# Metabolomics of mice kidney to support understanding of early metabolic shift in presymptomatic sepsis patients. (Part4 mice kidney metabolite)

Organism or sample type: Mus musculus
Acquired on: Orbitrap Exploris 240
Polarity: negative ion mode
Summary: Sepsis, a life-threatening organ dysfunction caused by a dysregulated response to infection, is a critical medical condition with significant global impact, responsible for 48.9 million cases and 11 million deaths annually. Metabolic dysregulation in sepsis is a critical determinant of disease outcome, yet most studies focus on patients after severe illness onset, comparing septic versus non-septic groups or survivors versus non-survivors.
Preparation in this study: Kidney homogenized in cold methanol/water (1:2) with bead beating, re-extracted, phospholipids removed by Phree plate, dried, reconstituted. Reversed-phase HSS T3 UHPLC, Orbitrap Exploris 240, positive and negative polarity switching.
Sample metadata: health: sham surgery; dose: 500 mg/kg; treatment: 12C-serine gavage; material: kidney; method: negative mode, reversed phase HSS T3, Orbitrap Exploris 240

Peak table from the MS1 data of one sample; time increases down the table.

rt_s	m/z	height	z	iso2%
469	400.972	7.8e4	-	-
469	556.764	5.9e4	-	-
469	447.980	5.5e4	-	-
470	365.922	7.8e4	-	-
470	223.901	5.6e4	-	-
470	239.060	4.9e4	-	-
471	355.158	5.5e4	-	-
471	229.144	1.2e5	-	-
471	328.828	7.8e4	-	-
471	447.134	5.9e4	-	-
471	462.888	4.7e4	-	-
472	146.966	7.5e4	-	-
472	530.866	6.4e4	-	-
473	462.805	6.9e4	-	-
473	660.824	4.7e4	-	-
474	315.181	1.0e5	-	-
474	223.901	8.6e4	-	-
475	420.250	2.0e5	-	-
475	437.241	1.2e5	-	-
475	340.854	9.5e4	-	-
475	374.245	6.5e4	-	-
475	534.781	5.5e4	-	-
475	341.179	4.8e4	-	-
476	322.879	8.3e4	-	-
477	326.830	1.7e5	-	-
477	411.881	5.9e4	-	-
478	428.070	2.6e5	-	-
478	438.098	1.7e5	-	-
478	418.041	1.1e5	-	-
478	430.066	1.1e5	-	-
478	223.134	1.0e5	-	-
478	407.169	9.9e4	-	-
478	620.763	9.3e4	-	-
478	337.862	7.1e4	-	-
478	420.038	6.1e4	-	-
479	239.067	9.9e4	-	-
479	194.924	6.2e4	-	-
479	511.828	5.0e4	-	-
479	474.834	1.3e5	-	-
479	435.206	8.7e4	-	-
479	601.762	7.0e4	-	-
479	187.861	5.8e4	-	-
480	223.901	8.5e4	-	-
480	162.893	4.5e4	-	-
480	384.935	6.8e4	-	-
480	176.875	5.7e4	-	-
481	239.129	2.8e5	-	-
481	195.139	1.0e5	-	-
481	328.904	9.3e4	-	-
482	331.249	2.4e5	-	-
482	473.996	1.1e5	1	-
482	153.900	6.5e4	-	-
482	420.137	5.9e4	-	-
482	194.082	9.1e4	-	-
482	463.967	6.6e4	-	-
483	326.903	3.7e5	1	-
483	429.988	1.8e5	-	-
483	243.160	1.6e5	-	-
483	419.959	1.5e5	-	-
483	226.966	8.3e4	-	-
483	462.888	7.9e4	-	-
484	478.777	5.3e4	-	-
485	601.323	1.2e5	-	-
485	660.167	9.3e4	-	-
485	492.194	6.7e4	-	-
485	487.993	5.0e4	-	-
486	101.941	3.5e5	-	-
486	200.859	3.0e5	-	-
486	380.015	2.2e5	-	-
486	390.044	2.1e5	-	-
486	163.897	1.7e5	-	-
486	145.924	1.5e5	-	-
486	201.867	1.1e5	-	-
486	362.049	9.5e4	-	-
486	344.038	8.6e4	-	-
486	136.892	8.2e4	-	-
486	259.872	7.6e4	-	-
486	397.138	7.4e4	-	-
486	229.862	6.1e4	-	-
486	227.796	5.8e4	-	-
486	215.934	5.4e4	-	-
487	476.776	1.4e5	-	-
487	227.165	1.2e5	-	-
487	346.054	7.0e4	-	-
487	394.085	5.8e4	-	-
487	406.846	5.5e4	-	-
487	446.161	5.3e4	-	-
487	404.114	5.3e4	-	-
488	258.916	3.2e5	-	-
488	411.305	1.7e5	-	-
488	304.909	8.4e4	-	-
488	336.025	6.1e4	-	-
488	548.798	4.9e4	-	-
488	404.846	1.2e5	-	-
488	608.809	1.0e5	-	-
488	470.838	5.6e4	-	-
489	688.752	5.3e4	-	-
490	223.901	1.0e5	-	-
491	316.948	1.3e5	-	-
491	142.929	5.6e4	-	-
491	576.862	5.1e4	-	-
492	371.901	1.0e5	-	-
492	542.822	8.7e4	-	-
492	472.834	3.7e5	-	-
492	540.821	1.7e5	-	-
492	324.881	5.3e4	-	-
492	171.886	5.2e4	-	-
492	222.901	4.7e4	-	-
492	586.818	4.6e4	-	-
493	129.976	1.0e5	-	-
493	197.890	8.6e4	-	-
493	602.792	7.2e4	-	-
493	242.082	6.9e4	-	-
494	194.082	3.0e5	-	-
494	525.808	6.7e4	-	-
494	125.899	7.1e4	-	-
494	589.761	5.1e4	-	-
494	610.809	4.6e4	-	-
495	310.931	1.0e5	-	-
495	598.854	5.8e4	-	-
496	420.841	1.4e5	-	-
496	293.885	1.1e5	-	-
496	514.893	6.6e4	-	-
496	157.900	3.0e5	-	-
496	470.979	2.4e5	-	-
496	212.911	1.8e5	-	-
496	525.989	1.4e5	-	-
496	121.905	1.1e5	-	-
496	312.836	1.1e5	-	-
496	396.891	1.0e5	-	-
496	127.942	8.2e4	-	-
496	197.924	6.2e4	-	-
496	284.878	5.8e4	-	-
496	132.923	4.9e4	-	-
496	116.921	4.5e4	-	-
497	456.006	1.5e5	-	-
497	444.022	6.8e4	-	-
497	198.932	6.8e4	-	-
497	175.910	5.3e4	-	-
497	747.692	5.1e4	-	-
497	176.949	5.1e4	-	-
498	521.774	1.2e5	-	-
498	131.952	9.4e4	-	-
498	482.790	8.8e4	-	-
498	229.874	8.7e4	-	-
498	533.774	8.2e4	-	-
498	271.929	6.7e4	-	-
498	471.837	5.4e4	-	-
498	476.831	5.3e4	-	-
498	554.719	4.5e4	-	-
498	243.890	1.7e5	-	-
498	162.893	4.7e4	-	-
499	473.836	5.8e4	-	-
499	453.786	5.0e4	-	-
499	484.834	4.9e4	-	-
500	443.831	1.1e5	-	-
500	226.900	8.3e4	-	-
500	126.874	4.5e4	-	-
500	213.873	8.5e4	-	-
500	197.902	5.1e4	-	-
501	230.843	1.3e5	-	-
501	240.872	1.2e5	-	-
501	265.148	4.7e4	-	-
502	128.878	8.3e4	-	-
502	173.909	6.7e4	-	-
502	294.954	5.6e4	-	-
503	242.944	2.0e5	-	-
503	223.902	1.0e5	-	-
503	439.888	7.5e4	-	-
503	195.874	5.3e4	-	-
503	88.933	5.2e4	-	-
504	236.929	1.2e5	-	-
504	182.897	1.2e5	-	-
504	248.887	8.4e4	-	-
504	129.867	1.5e5	-	-
504	219.951	9.8e4	-	-
504	792.690	9.6e4	-	-
504	437.222	5.0e4	-	-
504	536.805	4.8e4	-	-
504	191.932	4.5e4	-	-
505	180.900	3.3e5	-	-
505	343.260	3.0e5	1	-
505	106.944	6.1e4	-	-
505	670.779	5.7e4	-	-
505	310.857	5.2e4	-	-
505	141.913	5.0e4	-	-
505	180.973	3.4e5	-	-
505	328.213	2.0e5	-	-
505	286.051	1.2e5	-	-
505	378.918	1.1e5	-	-
505	446.906	7.1e4	-	-
505	465.787	6.2e4	-	-
505	210.884	5.5e4	-	-
506	349.836	8.7e4	-	-
506	245.887	6.4e4	-	-
506	275.906	5.6e4	-	-
506	289.895	4.7e4	-	-
507	456.861	1.3e5	-	-
507	494.790	7.9e4	-	-
507	93.909	5.3e4	-	-
